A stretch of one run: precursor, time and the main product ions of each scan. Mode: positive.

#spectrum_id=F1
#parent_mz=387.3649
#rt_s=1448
57.069 9
71.085 100
79.054 5
81.033 8
84.959 7
85.101 74
97.101 7
136.931 15
149.012 6
149.020 9
174.950 8
192.957 25
197.985 10
210.970 29
217.158 7
219.178 31
221.176 5
228.979 26
229.078 6
243.954 6
247.091 6
265.016 7
269.120 5
285.111 6
287.042 5
304.959 6
311.190 17
312.194 7
313.205 10
321.098 7
322.347 5
349.139 6
361.279 18
371.231 6
375.159 13
385.352 6

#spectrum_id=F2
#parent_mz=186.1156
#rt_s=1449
55.934 5
56.965 5
67.054 5
84.960 100
97.991 16
101.950 24
104.953 4
113.963 6
116.972 5
117.979 12
118.036 4
118.942 5
119.976 5
126.968 6
127.977 4
143.996 8

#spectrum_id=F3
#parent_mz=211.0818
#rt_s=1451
169.077 30
185.072 6
192.069 4
193.076 100
194.080 17

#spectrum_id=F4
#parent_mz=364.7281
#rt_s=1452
84.959 56
95.085 30
109.101 19
136.931 100
154.942 58
171.116 13
188.920 32
192.959 95
210.968 83
211.065 19
219.175 14
228.978 53
229.073 15
243.010 15
254.137 13
257.052 19
276.045 12
279.097 15
281.178 14
293.180 18
296.873 12
303.118 15
311.190 56
312.190 20
313.206 21
318.360 13
322.216 16
323.228 35
327.232 13
331.219 20
333.250 15
334.255 30
335.248 16
341.236 39
359.248 26
360.989 15

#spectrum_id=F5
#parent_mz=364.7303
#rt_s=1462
71.085 17
83.085 6
136.932 26
188.917 20
190.960 6
192.959 62
206.927 9
208.961 13
210.969 100
221.160 6
224.941 9
226.951 6
228.978 26
231.976 8
243.094 6
255.971 6
259.141 7
267.100 8
279.217 12
285.109 6
293.180 9
295.196 8
299.096 6
311.190 6
312.204 7
318.928 7
319.071 7
320.911 6
321.099 6
323.232 12
325.171 9
327.232 8
332.221 6
334.255 9
339.219 15
341.238 16

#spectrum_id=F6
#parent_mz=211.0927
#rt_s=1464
169.076 27
185.072 6
192.069 4
193.076 100
194.080 15

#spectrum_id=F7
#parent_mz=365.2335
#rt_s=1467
71.085 22
81.070 15
117.039 8
136.932 26
154.941 20
155.002 8
172.951 21
187.998 7
188.919 30
190.956 12
192.958 100
204.949 7
205.145 8
206.930 21
208.966 10
208.980 7
210.967 65
211.975 9
228.980 42
244.943 7
246.989 10
287.192 8
299.081 8
301.129 13
311.189 30
313.204 15
315.238 11
315.884 15
323.221 11
333.251 12
335.147 10
339.223 10
341.238 22
348.161 7
359.250 8
361.282 10

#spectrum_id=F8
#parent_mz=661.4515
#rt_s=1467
69.069 6
71.082 5
81.071 7
83.086 17
85.102 16
95.086 11
115.111 5
205.020 4
211.208 16
239.237 17
240.154 7
275.094 11
286.248 5
298.194 5
313.272 15
314.278 5
325.076 18
327.071 5
327.200 9
344.164 5
355.320 5
389.240 6
416.253 5
421.177 6
443.284 32
444.286 7
492.255 12
493.264 83
494.268 27
495.259 5
495.275 8
509.171 5
523.473 100
524.475 25
549.483 8
661.451 50

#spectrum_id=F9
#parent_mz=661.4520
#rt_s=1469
71.085 12
85.101 6
95.048 5
95.085 6
109.102 6
127.112 7
156.079 5
187.040 7
211.208 14
239.238 10
254.252 7
275.093 17
276.098 7
285.243 6
313.277 19
321.067 5
323.954 5
325.076 12
355.107 5
399.253 5
441.217 6
443.279 61
444.282 7
492.254 18
493.264 76
494.265 13
495.260 11
523.474 100
524.477 36
525.477 6
546.979 5
549.491 11
550.490 6
566.174 7
648.029 5
661.450 67

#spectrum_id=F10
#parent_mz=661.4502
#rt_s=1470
69.070 9
71.086 10
81.069 13
83.085 13
86.098 5
89.060 4
97.101 4
111.117 7
137.132 6
149.013 7
174.108 4
211.205 12
239.238 13
240.151 6
254.249 8
275.093 17
276.099 6
296.199 5
311.202 11
311.259 5
325.076 19
357.137 4
386.246 10
392.003 4
399.262 4
443.281 54
444.284 10
449.198 4
492.256 9
493.264 77
494.268 24
495.262 7
523.472 100
524.480 25
549.485 9
661.451 40

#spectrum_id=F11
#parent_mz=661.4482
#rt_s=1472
73.029 5
81.069 13
83.086 14
97.101 9
109.100 8
117.090 6
133.086 6
208.175 6
211.207 22
217.051 7
221.227 7
225.117 7
239.239 14
254.248 8
275.093 41
298.190 8
299.200 8
313.273 12
325.079 10
327.193 13
370.876 6
402.920 7
415.254 9
443.280 75
444.286 11
446.280 7
490.803 6
492.257 25
493.263 94
494.266 40
495.256 10
523.472 85
524.477 31
525.478 7
549.491 7
661.454 100

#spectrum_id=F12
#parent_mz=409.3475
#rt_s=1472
81.070 31
85.101 48
97.101 24
135.117 30
192.959 100
197.983 48
228.978 80
232.928 32
234.961 31
238.034 24
241.977 21
246.989 26
253.978 22
268.041 22
269.024 21
285.048 23
287.033 28
293.176 22
295.190 35
311.191 27
313.208 50
315.238 21
321.210 22
321.226 27
333.250 50
335.253 22
339.222 23
341.237 75
351.130 28
365.896 24
369.140 41
371.203 29
371.234 26
373.146 22
389.240 28
409.346 56

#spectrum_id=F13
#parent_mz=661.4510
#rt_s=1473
71.087 7
83.086 8
89.060 8
95.050 6
95.086 18
123.118 10
137.134 7
187.041 6
211.207 18
219.210 6
239.141 7
239.238 10
240.152 10
275.092 17
276.101 9
277.094 7
285.243 9
311.262 6
313.206 5
313.277 6
325.077 19
399.255 5
443.283 59
444.285 16
485.336 6
489.354 12
492.258 15
493.265 95
494.266 27
495.266 17
496.268 7
523.474 100
524.476 34
525.483 8
549.491 7
661.453 77

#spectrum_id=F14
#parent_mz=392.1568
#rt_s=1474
71.085 41
84.960 13
85.103 21
116.055 9
149.023 13
220.014 10
231.071 11
241.095 11
241.907 10
244.138 9
265.098 11
269.033 17
269.126 10
283.048 10
285.065 10
287.188 13
295.195 13
296.938 10
303.074 13
307.070 12
319.235 15
321.088 11
325.910 9
330.253 9
337.088 10
340.108 10
345.124 10
353.218 13
361.277 11
365.116 9
369.027 9
369.140 35
371.229 14
375.306 10
384.235 9
387.152 100

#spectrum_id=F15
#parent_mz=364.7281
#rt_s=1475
71.085 14
81.070 14
100.024 7
136.931 44
154.941 17
172.889 8
172.951 8
188.920 24
192.959 100
206.930 7
210.969 70
213.045 8
220.021 7
224.938 8
228.981 30
229.051 7
231.010 7
240.892 7
257.145 8
261.051 9
272.956 8
285.105 8
285.278 11
295.193 10
300.200 8
302.947 7
306.114 8
311.189 24
313.206 17
323.226 13
327.225 11
331.218 9
335.253 7
339.226 9
341.238 10
350.071 7

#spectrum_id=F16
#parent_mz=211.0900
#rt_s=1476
169.076 13
170.080 2
185.071 3
192.069 2
193.077 43
194.080 7
211.087 100

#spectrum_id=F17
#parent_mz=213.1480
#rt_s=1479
169.076 19
193.077 54
194.080 12
211.087 100

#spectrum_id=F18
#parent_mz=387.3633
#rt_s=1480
57.069 17
71.085 94
72.090 7
81.069 11
85.101 100
86.105 10
91.053 6
95.086 6
107.049 6
154.944 6
172.953 10
192.958 42
210.969 33
219.178 35
220.182 14
223.138 6
225.042 7
228.978 37
247.908 8
271.090 6
287.188 6
293.919 6
300.969 8
311.192 17
312.191 13
313.207 14
319.184 7
329.215 6
331.220 16
341.234 6
343.148 11
346.174 6
348.266 6
361.279 10
369.174 6
375.161 13

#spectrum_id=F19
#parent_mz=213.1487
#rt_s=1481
169.076 16
193.076 53
194.080 14
211.087 100

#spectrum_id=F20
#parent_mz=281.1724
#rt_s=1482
57.070 9
58.960 8
69.069 15
84.960 41
95.048 7
95.086 11
100.937 8
103.979 13
107.086 8
109.100 9
112.991 7
116.987 8
131.002 11
134.058 8
136.005 14
154.964 9
192.884 8
197.967 8
198.939 18
199.029 12
206.036 9
214.991 9
216.949 17
217.951 8
232.961 10
233.104 9
234.963 17
239.057 11
239.938 9
244.146 8
250.935 8
264.934 9
265.017 13
273.102 7
275.135 14
281.173 100

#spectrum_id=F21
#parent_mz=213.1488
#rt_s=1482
169.076 15
193.076 56
194.080 11
211.087 100

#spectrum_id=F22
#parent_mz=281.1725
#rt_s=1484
60.044 9
69.069 15
71.085 12
72.088 8
81.070 16
84.903 9
84.960 60
88.077 8
89.059 9
92.050 8
97.066 12
97.992 12
116.005 10
122.095 9
132.063 11
134.096 16
149.022 10
198.942 14
201.895 8
202.050 10
202.158 9
203.024 9
206.018 10
206.927 12
212.135 9
216.952 15
217.952 13
229.058 9
232.964 11
234.960 33
239.023 12
245.899 9
249.030 16
275.138 11
279.076 17
281.174 100

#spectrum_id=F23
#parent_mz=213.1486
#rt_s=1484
169.076 16
193.076 55
194.080 12
211.087 100

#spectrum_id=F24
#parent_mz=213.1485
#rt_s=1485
169.077 18
193.076 57
194.080 11
211.087 100

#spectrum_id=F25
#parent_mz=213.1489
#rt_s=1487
169.076 18
193.076 56
194.080 11
211.087 100

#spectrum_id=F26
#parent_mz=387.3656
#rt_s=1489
57.070 13
69.070 8
70.091 5
71.086 100
85.102 69
86.104 8
97.101 8
111.116 10
127.145 5
136.932 18
154.943 7
157.124 5
176.949 5
192.958 31
201.076 5
210.968 16
214.075 7
214.921 6
219.178 69
220.182 14
228.978 39
235.169 9
236.142 5
245.993 4
259.065 4
275.170 5
293.179 12
295.087 12
297.120 5
303.186 6
311.190 9
331.219 7
345.191 5
361.285 9
375.160 6
385.295 12

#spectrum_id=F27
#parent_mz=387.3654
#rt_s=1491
57.070 20
71.086 100
72.090 8
81.069 6
83.085 7
85.102 68
97.102 16
99.117 6
100.121 7
136.931 8
136.955 6
154.943 13
192.958 29
201.168 5
203.105 6
210.968 30
219.178 48
221.178 5
225.041 6
228.979 14
235.171 5
239.036 7
261.986 7
277.180 7
287.118 9
289.145 9
293.180 6
294.185 5
305.109 6
311.186 8
313.207 13
327.183 9
333.138 6
343.133 5
371.237 7
375.162 12

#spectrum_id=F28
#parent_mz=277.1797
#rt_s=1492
58.960 7
60.044 8
62.952 8
71.085 9
74.931 10
76.970 5
84.959 15
99.988 100
100.025 6
118.947 6
131.000 6
138.040 8
149.022 14
152.946 13
159.118 14
170.958 22
185.012 9
188.968 12
189.048 7
193.976 10
206.979 21
210.898 7
211.987 7
213.923 9
219.093 8
219.175 21
221.120 6
229.995 10
232.030 10
235.170 27
236.169 8
258.083 7
263.165 6
275.032 6
275.138 6
277.180 6

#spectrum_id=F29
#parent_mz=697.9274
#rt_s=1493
86.096 48
87.101 22
201.124 14
219.134 59
219.178 12
239.237 10
242.149 10
244.093 20
256.229 100
257.230 9
284.223 98
285.228 29
311.170 20
332.220 20
357.178 29
358.161 15
399.247 10
400.251 10
407.228 9
416.272 10
442.272 12
445.303 10
468.316 9
470.260 15
496.322 9
527.310 34
549.490 21
550.489 9
551.497 8
563.503 16
613.409 9
640.394 27
641.400 20
685.408 13
686.414 12
687.427 9

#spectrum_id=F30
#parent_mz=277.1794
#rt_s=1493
58.961 8
69.070 14
79.052 16
84.959 14
96.012 9
99.988 100
102.019 25
110.009 9
117.998 15
120.045 8
122.031 8
126.968 9
170.959 19
176.968 8
179.107 11
185.007 8
188.969 25
193.915 8
193.972 25
193.999 12
195.913 13
211.982 13
213.923 25
214.017 9
214.868 9
219.174 32
221.118 12
229.995 21
230.926 9
233.125 11
234.025 11
235.169 61
236.175 11
241.079 8
273.127 11
275.137 25

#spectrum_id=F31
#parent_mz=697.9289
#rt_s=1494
86.096 44
87.101 8
95.085 5
101.071 7
183.114 5
201.125 31
203.111 5
219.134 29
220.138 7
244.093 27
245.100 5
256.228 100
257.231 17
260.163 7
284.223 65
285.225 14
296.197 7
297.198 5
311.174 10
311.259 6
332.218 13
357.177 5
399.251 19
445.305 9
514.322 9
527.308 19
529.298 7
549.488 13
550.492 5
563.501 8
640.390 12
642.384 7
667.346 5
685.412 6
686.417 7
696.427 5

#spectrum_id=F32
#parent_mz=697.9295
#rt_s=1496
86.096 45
201.124 22
202.126 5
219.135 32
227.178 7
242.151 11
244.093 17
256.228 100
257.232 12
284.223 79
285.226 8
296.198 6
311.171 6
312.161 5
314.205 5
332.218 17
357.176 16
358.179 4
399.249 11
416.277 4
424.255 5
445.303 6
471.265 5
486.330 4
514.324 6
527.305 15
549.491 9
550.492 9
612.392 5
640.394 18
642.388 7
685.412 17
686.411 5

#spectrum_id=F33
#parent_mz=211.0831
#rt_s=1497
169.077 13
185.071 3
192.069 2
193.076 45
194.080 7
211.087 100

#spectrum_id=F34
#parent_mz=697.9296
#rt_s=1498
86.096 63
87.099 5
132.105 5
201.124 16
219.134 37
220.138 6
242.150 5
244.093 15
256.228 100
257.231 21
284.158 4
284.223 61
285.224 13
311.172 9
312.174 5
314.206 5
332.219 14
355.236 6
357.177 19
358.164 5
399.251 7
421.176 4
424.258 4
470.262 8
514.322 6
527.310 22
529.296 6
549.489 10
563.505 7
640.392 18
641.387 5
642.390 7
685.408 12

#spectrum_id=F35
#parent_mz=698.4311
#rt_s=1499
86.097 64
201.125 22
219.135 46
227.179 8
229.120 5
242.152 6
244.093 29
256.228 100
257.232 27
284.223 98
285.228 17
311.171 11
332.219 21
357.177 28
383.228 7
399.247 12
416.278 11
417.281 7
424.261 9
425.258 5
445.302 6
470.263 6
484.280 6
514.325 5
527.311 22
528.315 7
549.492 17
550.489 8
563.506 7
612.402 6
624.378 5
640.392 17
641.398 9
642.383 9
685.417 11
686.411 6

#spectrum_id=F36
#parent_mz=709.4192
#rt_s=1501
81.070 15
86.096 66
87.100 9
89.059 8
95.085 8
103.075 9
120.967 23
164.008 98
201.123 7
219.136 12
219.213 7
227.180 7
237.221 11
239.219 7
239.236 10
256.229 68
257.233 7
265.041 13
284.222 26
285.224 10
327.239 11
399.247 12
413.206 12
549.490 95
550.491 24
551.498 9
565.512 19
566.513 17
567.517 7
568.523 9
569.522 13
571.470 100
572.214 8
572.472 34
575.501 14
669.448 25

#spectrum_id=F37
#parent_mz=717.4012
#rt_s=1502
256.230 5
280.264 7
311.260 5
550.496 4
575.505 100
576.509 45
577.514 12
578.513 6

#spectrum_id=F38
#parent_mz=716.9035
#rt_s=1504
549.491 9
550.493 5
575.505 100
576.509 40
577.512 12

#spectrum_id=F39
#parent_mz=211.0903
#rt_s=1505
169.077 14
185.072 3
192.068 2
193.077 43
194.080 7
211.087 100

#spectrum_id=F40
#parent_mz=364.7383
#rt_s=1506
81.070 14
84.959 21
136.930 77
154.942 29
172.954 24
188.919 53
192.957 100
193.960 14
208.963 15
210.967 99
211.062 13
211.220 13
211.971 36
220.038 18
228.980 96
246.973 16
247.048 16
247.991 20
248.987 14
259.008 13
262.995 13
267.024 13
281.874 13
288.065 12
293.178 24
295.193 15
309.034 13
311.189 67
313.092 14
313.205 29
323.234 14
324.229 15
328.241 15
331.214 19
333.248 17
341.237 44

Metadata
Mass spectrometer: maXis
Run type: blank
Project: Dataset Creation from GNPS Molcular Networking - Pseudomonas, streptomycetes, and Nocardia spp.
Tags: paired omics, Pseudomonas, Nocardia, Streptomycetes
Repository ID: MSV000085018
